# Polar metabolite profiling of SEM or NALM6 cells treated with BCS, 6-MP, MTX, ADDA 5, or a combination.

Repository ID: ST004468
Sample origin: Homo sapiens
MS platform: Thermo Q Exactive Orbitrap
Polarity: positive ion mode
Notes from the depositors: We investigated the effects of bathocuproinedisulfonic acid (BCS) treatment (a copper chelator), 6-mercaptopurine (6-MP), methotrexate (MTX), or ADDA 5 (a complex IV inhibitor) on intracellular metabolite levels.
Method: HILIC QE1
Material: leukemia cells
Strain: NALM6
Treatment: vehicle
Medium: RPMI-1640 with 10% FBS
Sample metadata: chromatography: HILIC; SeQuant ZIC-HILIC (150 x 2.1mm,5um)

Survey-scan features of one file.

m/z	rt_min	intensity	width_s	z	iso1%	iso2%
174.112	14.68	3.8e4	41	-	-	-
149.059	14.68	3.7e4	21	-	-	-
166.013	14.68	3.7e4	10	-	-	-
193.122	14.68	3.6e4	20	-	-	-
327.139	14.71	2.0e5	38	-	-	-
436.009	14.71	8.6e4	20	-	-	-
225.196	14.71	3.9e4	56	-	-	-
113.034	14.71	3.7e4	28	-	-	-
409.072	14.74	7.3e5	18	1	13	-
414.027	14.74	1.9e5	20	-	-	-
734.982	14.74	7.6e4	34	-	-	-
710.077	14.85	8.2e4	18	-	-	-
76.039	14.85	7.3e4	24	-	-	-
374.362	14.85	5.0e4	147	-	-	-
206.113	14.87	7.8e4	38	-	-	-
471.269	14.87	3.8e4	36	-	-	-
124.081	14.90	5.5e4	21	-	-	-
314.196	14.90	3.7e4	20	-	-	-
157.028	14.90	3.6e4	15	-	-	-
166.071	14.93	4.6e5	92	-	-	-
202.118	14.93	2.0e5	38	-	-	-
721.506	14.93	1.0e5	61	-	-	-
249.108	14.93	7.6e4	15	-	-	-
230.027	14.93	7.0e4	156	-	-	-
343.147	14.93	5.9e4	118	-	-	-
226.159	14.93	5.6e4	16	-	-	-
221.113	14.93	5.0e4	26	-	-	-
397.202	14.93	4.9e4	57	-	-	-
301.089	14.93	4.7e4	67	-	-	-
157.061	14.93	4.5e4	29	-	-	-
208.045	14.93	4.0e4	15	-	-	-
214.143	14.93	3.9e4	26	-	-	-
384.159	14.93	3.8e4	36	-	-	-
242.065	14.93	3.7e4	23	-	-	-
149.059	14.93	3.6e4	20	-	-	-
102.074	14.96	1.9e5	54	-	-	-
424.966	14.96	8.4e4	15	-	-	-
185.184	14.96	4.3e4	49	-	-	-
143.045	14.96	4.2e4	49	-	-	-
300.216	14.96	3.9e4	43	-	-	-
